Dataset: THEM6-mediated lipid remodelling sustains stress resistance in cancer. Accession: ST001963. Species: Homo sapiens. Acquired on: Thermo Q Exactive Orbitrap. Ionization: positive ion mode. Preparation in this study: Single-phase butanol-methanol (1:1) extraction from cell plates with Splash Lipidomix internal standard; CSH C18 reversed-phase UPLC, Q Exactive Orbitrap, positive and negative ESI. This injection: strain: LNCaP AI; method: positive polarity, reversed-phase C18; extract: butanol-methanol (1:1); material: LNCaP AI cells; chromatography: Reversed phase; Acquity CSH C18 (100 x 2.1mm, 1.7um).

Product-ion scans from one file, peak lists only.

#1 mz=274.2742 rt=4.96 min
m/z (Th)	intensity
274.274	100
149.024	1
119.727	1
87.901	1

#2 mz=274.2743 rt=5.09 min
m/z (Th)	intensity
274.274	100
256.264	1
195.741	1
109.948	1
91.374	1

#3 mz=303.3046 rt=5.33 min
m/z (Th)	intensity
303.307	100
164.931	13
120.988	9
83.086	10
57.901	8

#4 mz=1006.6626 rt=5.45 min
m/z (Th)	intensity
709.314	37
691.311	68
655.378	36
653.257	94
635.249	92
599.319	45
543.260	50
527.299	43
525.248	17
487.197	100
471.238	49
415.175	64
377.195	47
321.133	61

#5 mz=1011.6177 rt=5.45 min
m/z (Th)	intensity
1011.616	100
665.734	4
322.116	4
320.904	4
277.146	3
271.045	3
250.031	4
214.002	3
131.053	3

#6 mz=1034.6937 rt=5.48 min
m/z (Th)	intensity
519.168	47
253.047	53
243.536	47
211.370	59
199.517	45
169.349	42
167.092	41
144.379	41
91.375	100
78.132	37

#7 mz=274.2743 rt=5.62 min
m/z (Th)	intensity
274.274	100
71.086	1
50.030	1

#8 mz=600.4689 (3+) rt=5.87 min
m/z (Th)	intensity
810.135	8
600.475	7
540.428	6
415.255	49
404.848	100
389.089	5
386.838	27
284.889	8
271.046	5
230.906	5
203.176	5
202.737	5
177.112	6
133.086	12

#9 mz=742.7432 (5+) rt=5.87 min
m/z (Th)	intensity
3629.105	10
2692.010	8
2203.825	10
1472.290	9
1092.431	10
644.766	13
626.759	8
615.861	7
546.789	100
528.775	44
492.816	7
296.437	5

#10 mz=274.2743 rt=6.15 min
m/z (Th)	intensity
274.274	100
212.884	1
71.086	1

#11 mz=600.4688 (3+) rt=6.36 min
m/z (Th)	intensity
1288.884	7
1170.767	8
829.053	6
778.004	6
653.849	6
551.009	6
415.254	46
410.147	6
404.847	100
386.837	35
284.888	6
280.338	6
177.113	7
133.086	22

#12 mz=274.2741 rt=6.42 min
m/z (Th)	intensity
274.274	100
142.695	1
99.507	1
91.375	2
79.061	1
58.906	1

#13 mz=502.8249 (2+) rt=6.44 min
m/z (Th)	intensity
539.825	4
404.848	77
386.837	100
368.826	19
306.871	13
284.889	53
266.878	14
164.931	22
88.112	17

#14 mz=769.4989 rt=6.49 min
m/z (Th)	intensity
733.441	10
637.369	10
548.469	10
459.246	82
431.216	100
339.289	59
311.258	38
291.183	9
191.791	8
120.966	41
58.000	7

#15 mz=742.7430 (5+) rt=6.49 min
m/z (Th)	intensity
3568.725	12
1725.839	10
1621.318	10
1529.368	10
1095.439	11
1073.987	10
966.945	9
644.767	13
626.756	14
546.788	100
528.776	56
521.825	8
510.767	9
266.703	7

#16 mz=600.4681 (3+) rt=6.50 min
m/z (Th)	intensity
1545.853	9
1309.428	10
600.477	10
598.784	8
595.455	8
560.779	7
415.256	59
404.847	100
401.031	6
386.838	36
380.157	6
177.112	11
164.931	5
133.085	29

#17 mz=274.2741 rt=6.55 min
m/z (Th)	intensity
274.274	100
93.913	1

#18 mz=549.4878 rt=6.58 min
m/z (Th)	intensity
549.489	100
450.980	8
418.158	9
299.819	8
221.034	8
182.803	8
109.102	11
102.083	9
95.086	10
85.101	12
83.085	9
81.070	10
71.086	10
57.070	11

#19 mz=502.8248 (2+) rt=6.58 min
m/z (Th)	intensity
404.848	81
386.837	100
368.827	20
306.870	13
284.889	63
266.879	16
164.930	25
91.374	7
88.112	23

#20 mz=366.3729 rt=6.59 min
m/z (Th)	intensity
366.370	100
349.346	24
331.335	28
265.998	16
168.942	13
154.037	14
137.949	12
97.101	16
95.086	16
83.085	29
76.016	10
67.016	11

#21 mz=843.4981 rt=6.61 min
m/z (Th)	intensity
837.168	12
723.538	68
664.468	100
540.477	74
497.514	10
383.144	10
351.115	9
308.348	12
109.880	8
59.049	9

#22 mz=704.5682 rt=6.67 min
m/z (Th)	intensity
185.077	5
184.074	100

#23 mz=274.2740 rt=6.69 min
m/z (Th)	intensity
274.274	100
157.035	1

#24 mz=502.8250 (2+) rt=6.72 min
m/z (Th)	intensity
404.848	68
386.837	100
368.826	19
306.870	7
284.889	59
266.879	15
164.930	24
88.112	20

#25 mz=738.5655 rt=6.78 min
m/z (Th)	intensity
184.073	100

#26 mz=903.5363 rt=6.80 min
m/z (Th)	intensity
690.686	6
578.518	7
577.520	100
429.997	6
356.059	5
184.152	6

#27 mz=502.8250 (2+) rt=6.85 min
m/z (Th)	intensity
404.848	67
386.838	100
368.827	24
306.870	15
284.889	47
266.877	15
250.240	4
164.931	20
88.112	36

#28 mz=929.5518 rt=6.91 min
m/z (Th)	intensity
876.992	8
785.086	7
603.535	100
561.676	8
448.747	7
409.230	7
291.176	7
265.253	8
243.130	6
189.181	6
146.041	6

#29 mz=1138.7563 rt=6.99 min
m/z (Th)	intensity
843.534	20
787.476	19
785.352	18
731.416	70
729.292	44
711.276	13
675.355	48
619.292	47
563.229	100
471.241	5
321.743	4
219.175	6
149.945	4

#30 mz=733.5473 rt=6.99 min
m/z (Th)	intensity
186.077	18
185.077	32
184.073	100
59.049	6

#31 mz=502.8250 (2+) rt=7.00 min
m/z (Th)	intensity
905.835	5
651.355	5
487.008	5
404.849	92
386.837	100
368.827	33
368.427	5
306.871	17
295.724	5
284.889	69
266.878	16
164.930	32
108.823	5
88.112	47

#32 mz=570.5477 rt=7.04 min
m/z (Th)	intensity
570.549	100
563.581	11
95.085	16
73.079	8

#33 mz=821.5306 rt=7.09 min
m/z (Th)	intensity
545.118	11
483.250	100
459.247	54
385.270	17
363.289	33
339.289	48
228.072	10
120.966	37

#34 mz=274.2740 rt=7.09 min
m/z (Th)	intensity
274.274	100
95.959	1

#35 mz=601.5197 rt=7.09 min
m/z (Th)	intensity
601.520	100
541.886	15
540.420	17
436.290	15
416.259	21
404.846	20
224.963	15
193.046	13
83.086	19
81.070	17
76.920	14
68.097	14
67.054	12

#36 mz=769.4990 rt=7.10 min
m/z (Th)	intensity
769.496	14
623.690	7
575.500	13
433.975	7
344.782	7
206.853	6
195.003	100
184.074	50
84.967	7
59.050	10

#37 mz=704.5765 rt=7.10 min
m/z (Th)	intensity
184.074	100

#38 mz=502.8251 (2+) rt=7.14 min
m/z (Th)	intensity
744.996	4
404.848	71
402.712	4
386.837	100
368.826	29
306.870	5
284.889	62
266.879	21
164.930	32
91.368	10
88.112	30

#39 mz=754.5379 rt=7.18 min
m/z (Th)	intensity
184.073	100
91.368	5

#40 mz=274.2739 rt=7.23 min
m/z (Th)	intensity
274.274	100
246.159	1
174.848	1

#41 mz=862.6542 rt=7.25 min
m/z (Th)	intensity
339.291	5
91.376	7
88.112	100

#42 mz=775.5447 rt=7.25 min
m/z (Th)	intensity
339.289	100
184.073	23

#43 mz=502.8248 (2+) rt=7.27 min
m/z (Th)	intensity
905.659	5
620.933	5
614.174	5
540.296	5
404.847	78
386.837	100
368.825	21
363.066	5
306.871	10
284.888	58
266.879	24
164.930	19
91.375	9
88.112	44

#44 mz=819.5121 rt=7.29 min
m/z (Th)	intensity
819.513	100
481.234	5
463.218	6
354.421	5
241.838	5
211.253	5
184.074	10
75.874	4
73.088	4
58.016	4

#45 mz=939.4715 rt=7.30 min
m/z (Th)	intensity
819.512	100
547.929	5
483.570	7
463.213	6
259.943	6

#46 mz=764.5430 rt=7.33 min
m/z (Th)	intensity
764.536	11
592.528	6
570.546	11
195.003	100
184.074	15

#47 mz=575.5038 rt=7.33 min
m/z (Th)	intensity
575.506	100
417.842	14
365.672	15
336.132	15
289.021	15
103.036	12

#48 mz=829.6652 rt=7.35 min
m/z (Th)	intensity
358.313	5
261.807	5
184.074	9
88.112	100

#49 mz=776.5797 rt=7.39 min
m/z (Th)	intensity
340.294	17
339.289	16
184.073	100

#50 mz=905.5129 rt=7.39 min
m/z (Th)	intensity
905.515	64
706.635	6
526.594	6
286.991	100
87.906	5

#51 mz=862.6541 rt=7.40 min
m/z (Th)	intensity
602.525	18
314.277	9
313.274	12
88.112	100

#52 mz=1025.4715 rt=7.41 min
m/z (Th)	intensity
905.513	100
704.131	10
635.168	11
632.718	10
559.346	9
539.288	11
516.397	9
480.750	9
411.855	8
309.102	8
286.991	88
120.952	8
119.114	9

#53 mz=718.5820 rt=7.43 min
m/z (Th)	intensity
538.520	11
184.074	100

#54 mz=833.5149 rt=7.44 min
m/z (Th)	intensity
551.502	17
283.019	100
184.073	60
59.061	21

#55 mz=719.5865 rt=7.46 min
m/z (Th)	intensity
539.523	10
185.077	12
184.073	100

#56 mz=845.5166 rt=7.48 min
m/z (Th)	intensity
845.526	12
726.558	5
725.556	81
666.484	100
542.490	68
146.982	7
86.097	15

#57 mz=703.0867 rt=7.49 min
m/z (Th)	intensity
184.073	100

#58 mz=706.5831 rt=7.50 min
m/z (Th)	intensity
187.081	4
186.078	30
185.077	39
184.074	100

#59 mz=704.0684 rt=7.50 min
m/z (Th)	intensity
185.077	6
184.074	100

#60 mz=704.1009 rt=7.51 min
m/z (Th)	intensity
185.077	4
184.074	100

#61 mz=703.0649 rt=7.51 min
m/z (Th)	intensity
184.073	100

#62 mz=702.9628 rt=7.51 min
m/z (Th)	intensity
184.073	100

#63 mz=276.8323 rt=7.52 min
m/z (Th)	intensity
255.671	41
229.132	39
223.867	39
131.495	37
130.518	40
109.503	40
91.366	100
80.614	38
64.405	33

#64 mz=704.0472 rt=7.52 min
m/z (Th)	intensity
185.077	4
184.073	100

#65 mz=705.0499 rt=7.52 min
m/z (Th)	intensity
185.077	17
184.073	100

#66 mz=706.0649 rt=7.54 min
m/z (Th)	intensity
186.078	15
185.077	30
184.073	100

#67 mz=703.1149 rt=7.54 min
m/z (Th)	intensity
184.073	100

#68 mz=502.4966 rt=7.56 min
m/z (Th)	intensity
502.498	100
264.269	97
249.723	7
197.959	8
147.869	7
132.076	8
106.012	8
89.012	6
88.112	54
86.088	7

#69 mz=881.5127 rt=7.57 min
m/z (Th)	intensity
881.515	58
604.536	26
315.849	7
295.833	8
286.990	100
68.006	6

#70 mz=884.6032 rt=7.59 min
m/z (Th)	intensity
884.612	100
765.072	7
655.428	7
433.015	8
219.806	8
108.900	6
81.910	7
65.001	6

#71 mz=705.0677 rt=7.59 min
m/z (Th)	intensity
185.077	17
184.074	100

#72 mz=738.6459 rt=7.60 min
m/z (Th)	intensity
184.074	100

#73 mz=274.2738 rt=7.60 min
m/z (Th)	intensity
274.274	100
256.266	1

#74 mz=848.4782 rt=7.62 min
m/z (Th)	intensity
728.521	100
669.444	54
545.452	38
524.869	7
318.044	6
211.953	6
146.982	40
113.091	6
86.096	9

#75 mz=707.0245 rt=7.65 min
m/z (Th)	intensity
185.077	4
184.073	100

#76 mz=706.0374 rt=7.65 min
m/z (Th)	intensity
184.073	100

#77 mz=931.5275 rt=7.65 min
m/z (Th)	intensity
931.526	83
286.990	100
276.182	11
253.896	10
158.981	9

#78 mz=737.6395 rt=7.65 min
m/z (Th)	intensity
184.074	100

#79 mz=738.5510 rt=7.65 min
m/z (Th)	intensity
184.074	100

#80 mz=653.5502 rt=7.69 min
m/z (Th)	intensity
653.550	100
141.975	10
131.086	10
109.101	15
105.069	10
95.086	22
93.070	10
91.054	11
85.101	11
81.070	13
79.054	10
71.086	8
57.070	13

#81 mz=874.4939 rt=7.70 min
m/z (Th)	intensity
754.539	100
695.464	45
571.467	78
215.822	9
146.982	55
86.097	12
70.940	8

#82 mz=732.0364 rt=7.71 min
m/z (Th)	intensity
184.073	100

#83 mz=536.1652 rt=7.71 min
m/z (Th)	intensity
503.103	5
415.036	28
359.029	11
344.978	5
299.062	100
281.051	16
264.269	5
167.055	18
149.045	20

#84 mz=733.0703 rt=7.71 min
m/z (Th)	intensity
184.073	100

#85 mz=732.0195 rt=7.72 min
m/z (Th)	intensity
184.073	100

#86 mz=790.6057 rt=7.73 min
m/z (Th)	intensity
732.552	10
184.073	100

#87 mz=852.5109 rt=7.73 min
m/z (Th)	intensity
754.541	100
754.417	9
726.686	11
695.459	65
629.082	11
571.469	69
549.488	11
541.236	15
381.366	9
235.077	9
199.923	10
146.982	53
117.951	9
86.096	12

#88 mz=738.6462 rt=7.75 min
m/z (Th)	intensity
184.073	100

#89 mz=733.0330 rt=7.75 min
m/z (Th)	intensity
184.073	100

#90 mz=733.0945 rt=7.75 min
m/z (Th)	intensity
185.077	5
184.073	100

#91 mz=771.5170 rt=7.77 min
m/z (Th)	intensity
771.516	6
599.499	6
577.520	13
195.003	90
185.077	11
184.073	100
